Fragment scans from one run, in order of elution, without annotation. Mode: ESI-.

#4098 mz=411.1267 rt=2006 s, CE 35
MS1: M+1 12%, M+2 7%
peakList <- data.frame(mz_array = c(279.2156, 362.2558, 393.0757, 143.9910, 394.1032, 232.9963, 117.9820, 349.0892, 249.2113, 391.4310),
  intensity_array = c(100, 23, 17, 17, 15, 15, 14, 12, 10, 9))

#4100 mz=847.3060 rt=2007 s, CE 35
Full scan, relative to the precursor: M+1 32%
peakList <- data.frame(mz_array = c(423.1879, 803.3477, 801.3528, 363.3016, 701.2217, 649.2628, 665.5193, 525.2660, 611.2468, 829.5385),
  intensity_array = c(100, 6, 5, 4, 2, 2, 2, 1, 1, 1))

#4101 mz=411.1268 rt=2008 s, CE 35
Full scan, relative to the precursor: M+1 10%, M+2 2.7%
peakList <- data.frame(mz_array = c(279.1141, 144.0605, 362.2412, 393.0784, 160.8038, 149.0817, 232.9652, 293.1960, 117.9266, 349.3155),
  intensity_array = c(100, 22, 18, 13, 11, 9, 5, 4, 4, 3))

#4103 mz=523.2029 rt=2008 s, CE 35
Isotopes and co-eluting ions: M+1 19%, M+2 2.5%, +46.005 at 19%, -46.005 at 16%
peakList <- data.frame(mz_array = c(477.1048, 479.3024, 505.1667, 285.1863, 329.1640, 337.0613, 343.1728, 361.1393, 359.0775, 347.2252),
  intensity_array = c(100, 14, 12, 10, 8, 7, 6, 6, 6, 5))

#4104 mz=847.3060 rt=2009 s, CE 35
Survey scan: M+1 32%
peakList <- data.frame(mz_array = c(424.1544, 423.2864, 762.5436, 586.4612, 653.2925, 480.3145, 830.6257, 421.0270, 413.8118, 692.3566),
  intensity_array = c(100, 86, 13, 12, 9, 7, 7, 6, 5, 5))

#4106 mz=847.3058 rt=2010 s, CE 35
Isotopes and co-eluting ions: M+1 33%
peakList <- data.frame(mz_array = c(423.1991, 828.8994, 363.1921, 785.4780, 761.1879, 341.4240, 626.5477, 824.9844, 327.2545, 449.3651),
  intensity_array = c(100, 16, 6, 3, 2, 2, 2, 2, 2, 2))

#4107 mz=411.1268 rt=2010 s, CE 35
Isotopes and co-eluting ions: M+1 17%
peakList <- data.frame(mz_array = c(279.1929, 144.0066, 393.3857, 292.9785, 349.0920, 392.4043, 234.0609, 160.9583, 165.0267, 362.1684),
  intensity_array = c(100, 27, 12, 10, 6, 6, 5, 5, 4, 4))

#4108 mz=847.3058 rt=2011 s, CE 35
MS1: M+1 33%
peakList <- data.frame(mz_array = c(423.2428, 424.2853, 728.1295, 575.2979, 504.2743, 548.1660, 523.8642, 593.3120, 386.1185, 738.1286),
  intensity_array = c(100, 99, 18, 9, 7, 7, 6, 5, 5, 5))

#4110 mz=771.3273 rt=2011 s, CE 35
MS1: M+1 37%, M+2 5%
peakList <- data.frame(mz_array = c(423.0702, 727.3183, 753.2040, 642.1375, 285.2867, 591.1581, 681.1654, 711.2045, 521.2546, 576.1711),
  intensity_array = c(100, 93, 65, 53, 49, 49, 49, 38, 37, 35))

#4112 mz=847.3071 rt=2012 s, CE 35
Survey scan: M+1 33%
peakList <- data.frame(mz_array = c(423.3541, 424.2568, 830.1746, 368.2007, 719.1642, 801.8902, 336.2774, 556.0943, 816.0715, 800.3576),
  intensity_array = c(100, 64, 11, 11, 11, 6, 6, 5, 5, 4))

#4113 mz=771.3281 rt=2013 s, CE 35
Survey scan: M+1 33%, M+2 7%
peakList <- data.frame(mz_array = c(609.1321, 423.2509, 727.2953, 711.2852, 753.1317, 748.5491, 631.0428, 358.9978, 697.4203, 725.1002),
  intensity_array = c(100, 93, 74, 69, 57, 38, 21, 21, 18, 18))

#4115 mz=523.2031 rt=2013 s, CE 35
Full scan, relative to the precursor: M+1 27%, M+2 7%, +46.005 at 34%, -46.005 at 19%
peakList <- data.frame(mz_array = c(477.1160, 285.1227, 479.1246, 505.1689, 343.2024, 329.1644, 463.1118, 347.2145, 487.4301, 361.1693),
  intensity_array = c(100, 25, 22, 21, 10, 10, 9, 9, 7, 5))

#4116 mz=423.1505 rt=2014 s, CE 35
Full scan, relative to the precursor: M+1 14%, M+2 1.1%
peakList <- data.frame(mz_array = c(406.1560, 407.2394, 364.1453, 175.0045, 365.2663, 379.1192, 172.9823, 176.0135, 174.0209, 363.3878),
  intensity_array = c(100, 81, 69, 56, 34, 28, 24, 22, 21, 16))

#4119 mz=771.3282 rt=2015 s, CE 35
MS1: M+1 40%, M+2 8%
peakList <- data.frame(mz_array = c(711.1605, 753.2510, 423.1940, 609.2446, 523.2468, 651.1713, 445.1278, 727.4055, 511.1832, 447.0466),
  intensity_array = c(100, 84, 67, 59, 44, 37, 33, 32, 27, 21))

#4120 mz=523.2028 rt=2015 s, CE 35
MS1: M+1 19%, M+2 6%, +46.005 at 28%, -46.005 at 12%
peakList <- data.frame(mz_array = c(477.0748, 505.2756, 479.2015, 329.0935, 285.1461, 463.1323, 343.2209, 361.1893, 347.0864, 478.4251),
  intensity_array = c(100, 40, 30, 19, 17, 16, 14, 13, 12, 12))

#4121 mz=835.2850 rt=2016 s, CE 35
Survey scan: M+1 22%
peakList <- data.frame(mz_array = c(423.2037, 791.1832, 475.3419, 672.9202, 749.3467, 479.1467, 561.5259, 624.0025, 787.3196, 817.4371),
  intensity_array = c(100, 7, 6, 5, 4, 4, 4, 3, 3, 3))

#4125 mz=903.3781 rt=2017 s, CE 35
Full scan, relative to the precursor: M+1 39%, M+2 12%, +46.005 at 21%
peakList <- data.frame(mz_array = c(479.2263, 423.2561, 727.1826, 554.1657, 655.2634, 873.6660, 884.7788, 887.0690, 590.4675, 550.3464),
  intensity_array = c(100, 44, 29, 28, 28, 26, 22, 18, 17, 16))

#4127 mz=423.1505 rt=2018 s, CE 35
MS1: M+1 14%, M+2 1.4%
peakList <- data.frame(mz_array = c(406.1276, 364.2616, 407.1808, 174.9837, 173.0464, 175.9157, 174.1228, 363.3205, 157.0151, 193.0463),
  intensity_array = c(100, 39, 32, 24, 18, 13, 11, 11, 9, 8))

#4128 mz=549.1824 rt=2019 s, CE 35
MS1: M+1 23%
peakList <- data.frame(mz_array = c(505.1968, 341.1683, 463.1698, 502.9584, 179.0595, 502.2567, 531.1782, 164.1460, 513.1579, 423.3027),
  intensity_array = c(100, 67, 53, 18, 12, 6, 4, 4, 1, 1))

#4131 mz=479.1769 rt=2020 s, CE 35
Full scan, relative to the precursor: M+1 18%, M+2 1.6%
peakList <- data.frame(mz_array = c(193.0762, 363.2407, 347.1873, 235.1777, 337.1600, 461.1916, 149.0049, 175.0260, 191.0798, 419.2669),
  intensity_array = c(100, 57, 55, 43, 41, 29, 13, 12, 11, 11))

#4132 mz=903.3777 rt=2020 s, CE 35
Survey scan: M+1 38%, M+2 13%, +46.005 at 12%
peakList <- data.frame(mz_array = c(479.2377, 798.8434, 477.1931, 423.3391, 723.0886, 655.2462, 727.3470, 859.3517, 685.7468, 771.3896),
  intensity_array = c(100, 26, 24, 20, 20, 18, 17, 16, 16, 13))

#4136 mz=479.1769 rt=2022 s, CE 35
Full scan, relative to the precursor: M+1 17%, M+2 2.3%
peakList <- data.frame(mz_array = c(193.0969, 347.1314, 363.1968, 235.1597, 337.1294, 461.2766, 293.2387, 419.2410, 175.0368, 148.9279),
  intensity_array = c(100, 73, 56, 40, 36, 27, 15, 14, 12, 11))

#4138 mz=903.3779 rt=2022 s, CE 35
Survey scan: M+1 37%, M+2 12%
peakList <- data.frame(mz_array = c(422.8683, 567.1680, 767.4161, 745.3610, 843.8987, 709.5999, 453.1015, 346.3090, 726.3806, 559.6420),
  intensity_array = c(100, 100, 71, 63, 46, 46, 35, 34, 33, 33))

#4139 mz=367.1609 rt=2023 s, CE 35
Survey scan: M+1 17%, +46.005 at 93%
peakList <- data.frame(mz_array = c(235.1593, 160.9564, 112.9683, 159.0869, 233.0108, 125.0088, 143.0363),
  intensity_array = c(100, 11, 2, 2, 1, 1, 1))

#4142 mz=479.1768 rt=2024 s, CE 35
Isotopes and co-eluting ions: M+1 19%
peakList <- data.frame(mz_array = c(192.9693, 347.2226, 235.0648, 363.1040, 337.1915, 461.1741, 419.2589, 160.9551, 433.3383, 293.0989),
  intensity_array = c(100, 55, 53, 51, 46, 26, 15, 14, 14, 13))

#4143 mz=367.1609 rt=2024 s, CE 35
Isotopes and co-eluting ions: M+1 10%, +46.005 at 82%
peakList <- data.frame(mz_array = c(235.0550, 160.9749, 233.0456, 113.0190, 293.1911, 124.9982),
  intensity_array = c(100, 10, 2, 1, 1, 1))

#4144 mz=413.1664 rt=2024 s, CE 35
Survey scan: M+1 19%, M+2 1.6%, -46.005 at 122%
peakList <- data.frame(mz_array = c(367.2451, 136.9478, 395.3097, 323.1487, 292.1575, 251.1185, 370.2652, 256.9848, 339.1016, 393.1490),
  intensity_array = c(100, 39, 11, 8, 7, 6, 5, 4, 4, 3))

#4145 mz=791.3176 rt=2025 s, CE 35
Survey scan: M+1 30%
peakList <- data.frame(mz_array = c(423.2565, 772.9736, 744.7272, 629.5917, 597.3810, 701.2437, 747.8738, 631.5593, 685.6224, 657.8422),
  intensity_array = c(100, 30, 29, 25, 24, 22, 19, 17, 17, 16))

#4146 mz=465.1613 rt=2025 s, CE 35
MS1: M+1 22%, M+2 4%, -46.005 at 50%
peakList <- data.frame(mz_array = c(419.2206, 447.2913, 421.2350, 429.2462, 333.1856, 285.2744, 417.3642, 293.1700, 404.3255, 422.4650),
  intensity_array = c(100, 24, 14, 12, 11, 9, 8, 7, 5, 4))

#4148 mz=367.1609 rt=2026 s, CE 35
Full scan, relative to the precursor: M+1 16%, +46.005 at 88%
peakList <- data.frame(mz_array = c(235.1166, 160.9787, 112.9649, 125.0032, 143.0694, 159.0471),
  intensity_array = c(100, 10, 2, 1, 1, 1))

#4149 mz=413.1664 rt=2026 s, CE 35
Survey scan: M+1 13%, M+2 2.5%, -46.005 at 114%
peakList <- data.frame(mz_array = c(367.2648, 395.1157, 369.1776, 323.0755, 307.1771, 221.0596, 298.3383, 280.2753, 237.0944, 187.9979),
  intensity_array = c(100, 11, 8, 8, 5, 4, 3, 3, 3, 3))

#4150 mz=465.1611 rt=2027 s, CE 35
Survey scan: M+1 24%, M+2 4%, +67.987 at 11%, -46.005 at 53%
peakList <- data.frame(mz_array = c(419.2159, 447.3576, 285.1351, 417.2251, 303.2730, 429.2193, 421.1071, 292.8970, 276.8015, 396.0697),
  intensity_array = c(100, 25, 23, 21, 16, 9, 8, 7, 7, 6))

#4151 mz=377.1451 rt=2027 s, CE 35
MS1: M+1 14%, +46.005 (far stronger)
peakList <- data.frame(mz_array = c(215.1126, 141.0149, 197.0861, 359.2067, 153.0002, 122.9534, 171.0061, 179.0607, 261.3286),
  intensity_array = c(100, 12, 6, 6, 6, 4, 3, 3, 1))

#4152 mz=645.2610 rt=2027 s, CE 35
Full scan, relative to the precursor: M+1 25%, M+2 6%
peakList <- data.frame(mz_array = c(469.3188, 627.3539, 307.1827, 585.1780, 451.2465, 609.3212, 583.3286, 565.2657, 509.3989, 483.2845),
  intensity_array = c(100, 99, 13, 11, 10, 8, 5, 4, 3, 3))

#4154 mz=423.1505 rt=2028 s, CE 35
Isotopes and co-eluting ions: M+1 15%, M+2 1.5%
peakList <- data.frame(mz_array = c(405.2293, 363.2430, 175.0357, 173.0771, 305.3141, 157.0776, 377.1718, 131.0938, 361.2944, 215.1323),
  intensity_array = c(100, 86, 57, 29, 19, 19, 12, 12, 11, 10))

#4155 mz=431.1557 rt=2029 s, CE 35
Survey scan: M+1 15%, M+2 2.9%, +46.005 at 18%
peakList <- data.frame(mz_array = c(299.1411, 148.9466, 190.9909, 130.9897, 178.9900, 137.0092, 250.9264, 143.0247, 293.0010, 268.9423),
  intensity_array = c(100, 73, 36, 27, 8, 8, 7, 7, 7, 5))

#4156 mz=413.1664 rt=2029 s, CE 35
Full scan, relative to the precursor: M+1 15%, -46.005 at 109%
peakList <- data.frame(mz_array = c(367.2647, 136.9328, 369.2803, 188.0070, 223.2129, 338.1047, 323.0212, 356.9869, 398.0874, 280.0882),
  intensity_array = c(100, 20, 8, 5, 5, 4, 4, 4, 3, 3))

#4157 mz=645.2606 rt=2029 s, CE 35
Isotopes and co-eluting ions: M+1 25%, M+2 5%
peakList <- data.frame(mz_array = c(627.2334, 469.2327, 451.1709, 585.3502, 307.2358, 565.2910, 583.3718, 609.1658, 539.1997, 527.4669),
  intensity_array = c(100, 73, 10, 9, 9, 6, 5, 4, 3, 3))

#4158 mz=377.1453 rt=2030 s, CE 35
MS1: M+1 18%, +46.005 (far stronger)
peakList <- data.frame(mz_array = c(215.0992, 141.0485, 197.0906, 153.0243, 359.1425, 171.0457, 123.0433, 179.0468, 317.2361),
  intensity_array = c(100, 16, 8, 7, 6, 6, 5, 2, 1))

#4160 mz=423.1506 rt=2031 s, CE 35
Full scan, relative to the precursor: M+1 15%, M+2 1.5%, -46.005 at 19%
peakList <- data.frame(mz_array = c(405.2554, 363.1351, 175.0557, 172.9887, 156.9360, 305.1824, 361.1875, 130.8975, 387.1716, 215.0008),
  intensity_array = c(100, 66, 40, 32, 11, 11, 11, 9, 9, 8))

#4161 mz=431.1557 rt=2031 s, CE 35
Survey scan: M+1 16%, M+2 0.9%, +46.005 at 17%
peakList <- data.frame(mz_array = c(299.1614, 148.9618, 191.0986, 130.9460, 143.0599, 178.9160, 250.9689, 160.9646, 293.1845, 400.4172),
  intensity_array = c(100, 93, 31, 26, 18, 14, 11, 9, 5, 4))

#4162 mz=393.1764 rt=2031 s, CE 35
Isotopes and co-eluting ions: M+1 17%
peakList <- data.frame(mz_array = c(347.0565, 348.2661, 345.2844, 300.1057, 178.9317, 331.2682, 313.2497, 351.4115, 375.1503, 349.2619),
  intensity_array = c(100, 62, 52, 36, 34, 22, 18, 14, 13, 13))

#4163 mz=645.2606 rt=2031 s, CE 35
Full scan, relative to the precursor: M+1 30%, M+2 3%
peakList <- data.frame(mz_array = c(627.2164, 469.3412, 307.2659, 451.2906, 585.2739, 565.3333, 609.2715, 509.2648, 583.2203, 527.3630),
  intensity_array = c(100, 95, 13, 11, 10, 7, 5, 4, 3, 3))

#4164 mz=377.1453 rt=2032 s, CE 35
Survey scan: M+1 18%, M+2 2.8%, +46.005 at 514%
peakList <- data.frame(mz_array = c(215.0388, 141.0243, 196.9573, 359.2686, 153.0815, 171.0652, 123.0473, 179.1247),
  intensity_array = c(100, 19, 8, 7, 7, 6, 4, 4))

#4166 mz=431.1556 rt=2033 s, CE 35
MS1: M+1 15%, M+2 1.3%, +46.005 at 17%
peakList <- data.frame(mz_array = c(299.0877, 148.9221, 191.0609, 130.9336, 293.0165, 233.0415, 160.8571, 143.0523, 179.1134, 251.0410),
  intensity_array = c(100, 74, 34, 29, 11, 10, 9, 9, 6, 4))

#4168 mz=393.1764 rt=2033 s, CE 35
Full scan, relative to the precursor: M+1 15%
peakList <- data.frame(mz_array = c(347.2444, 345.2696, 300.2048, 348.1661, 313.2135, 331.1736, 375.3611, 330.2516, 179.0115, 267.1266),
  intensity_array = c(100, 69, 52, 51, 38, 34, 20, 20, 19, 19))

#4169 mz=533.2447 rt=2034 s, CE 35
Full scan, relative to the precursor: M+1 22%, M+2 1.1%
peakList <- data.frame(mz_array = c(487.3226, 355.1461, 337.1328, 489.3054, 497.0670, 515.3801, 193.0625),
  intensity_array = c(100, 5, 4, 3, 2, 1, 1))

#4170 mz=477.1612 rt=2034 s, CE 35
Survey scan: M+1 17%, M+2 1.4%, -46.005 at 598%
peakList <- data.frame(mz_array = c(345.1673, 431.1737, 459.1953, 148.9955, 369.4514, 194.9685, 357.1847, 233.0930, 293.1302, 433.0630),
  intensity_array = c(100, 67, 43, 39, 31, 21, 21, 21, 20, 20))

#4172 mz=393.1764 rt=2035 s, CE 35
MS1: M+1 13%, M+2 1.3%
peakList <- data.frame(mz_array = c(348.1315, 300.2045, 347.1861, 345.2360, 331.1797, 330.2268, 178.9411, 375.4204, 313.0685, 283.2041),
  intensity_array = c(100, 97, 96, 84, 47, 25, 24, 23, 22, 21))

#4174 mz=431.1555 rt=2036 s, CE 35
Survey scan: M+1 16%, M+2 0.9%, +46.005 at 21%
peakList <- data.frame(mz_array = c(299.0945, 148.9316, 300.1161, 190.9941, 130.9026, 178.9179, 149.9588, 293.0463, 250.8264, 160.8016),
  intensity_array = c(100, 88, 49, 35, 31, 14, 12, 11, 11, 9))

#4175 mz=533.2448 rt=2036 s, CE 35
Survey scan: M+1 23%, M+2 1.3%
peakList <- data.frame(mz_array = c(487.2809, 337.1940, 515.0184, 355.1182, 489.4052, 357.2006, 446.1818, 192.9492),
  intensity_array = c(100, 4, 4, 3, 2, 2, 1, 1))

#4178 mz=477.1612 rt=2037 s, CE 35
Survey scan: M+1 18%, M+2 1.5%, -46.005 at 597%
peakList <- data.frame(mz_array = c(431.3842, 459.1430, 314.9756, 297.1734, 293.1362, 153.1695, 391.1574, 345.1812, 447.4486, 439.3462),
  intensity_array = c(100, 84, 72, 63, 52, 50, 48, 41, 39, 34))

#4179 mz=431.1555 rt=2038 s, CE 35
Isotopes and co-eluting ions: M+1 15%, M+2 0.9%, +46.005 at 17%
peakList <- data.frame(mz_array = c(299.1204, 148.9692, 190.9755, 131.0163, 300.2382, 143.0087, 178.9619, 160.9786, 250.8870, 220.8834),
  intensity_array = c(100, 67, 29, 24, 9, 6, 6, 5, 5, 5))

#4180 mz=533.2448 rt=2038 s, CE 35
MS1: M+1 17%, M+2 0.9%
peakList <- data.frame(mz_array = c(487.2662, 515.1236, 489.3250, 337.3089),
  intensity_array = c(100, 3, 2, 2))

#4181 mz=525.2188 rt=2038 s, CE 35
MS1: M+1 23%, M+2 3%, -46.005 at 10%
peakList <- data.frame(mz_array = c(481.2313, 509.2348, 347.1429, 351.1871, 467.2341, 365.2845, 447.2043, 491.4011, 157.0288, 337.1628),
  intensity_array = c(100, 66, 28, 15, 12, 11, 8, 6, 5, 5))

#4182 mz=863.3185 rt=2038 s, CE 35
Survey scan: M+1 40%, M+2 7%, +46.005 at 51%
peakList <- data.frame(mz_array = c(832.5914, 431.0839, 833.5176, 845.3930, 405.1151, 575.2499, 687.4890, 819.2867, 657.2770, 484.0762),
  intensity_array = c(100, 61, 55, 53, 49, 47, 27, 25, 24, 24))

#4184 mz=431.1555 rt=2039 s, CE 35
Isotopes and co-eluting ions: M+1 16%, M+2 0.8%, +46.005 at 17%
peakList <- data.frame(mz_array = c(299.1517, 148.8891, 130.9683, 300.2618, 191.1139, 149.8542, 178.9492, 220.8891, 160.9274, 251.1324),
  intensity_array = c(100, 75, 29, 28, 26, 8, 8, 7, 6, 6))

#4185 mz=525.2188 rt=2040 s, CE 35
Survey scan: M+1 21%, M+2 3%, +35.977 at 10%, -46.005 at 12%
peakList <- data.frame(mz_array = c(481.3337, 509.3005, 347.2596, 351.2739, 467.2427, 365.2655, 335.1466, 447.3251, 483.1733, 336.3053),
  intensity_array = c(100, 51, 41, 21, 18, 13, 10, 10, 10, 8))

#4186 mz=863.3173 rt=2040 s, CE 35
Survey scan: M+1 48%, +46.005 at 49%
peakList <- data.frame(mz_array = c(701.3234, 687.4092, 775.2681, 674.3152, 423.2592, 786.6036, 833.4960, 819.7650, 827.6143, 848.3843),
  intensity_array = c(100, 49, 35, 34, 28, 26, 25, 22, 18, 17))

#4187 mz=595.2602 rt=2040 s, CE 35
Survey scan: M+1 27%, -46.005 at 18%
peakList <- data.frame(mz_array = c(549.3066, 551.1772, 577.2770, 559.2348),
  intensity_array = c(100, 2, 1, 1))

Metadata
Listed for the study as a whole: Petroselinum crispum, blank sample
Instrument: LTQ-FT (Thermo Fisher Scientific)
Sample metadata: treatment: greenhouse grown; cultivar: Paramount; organism: Petroselinum crispum
Project: LC-MS analysis of parsley
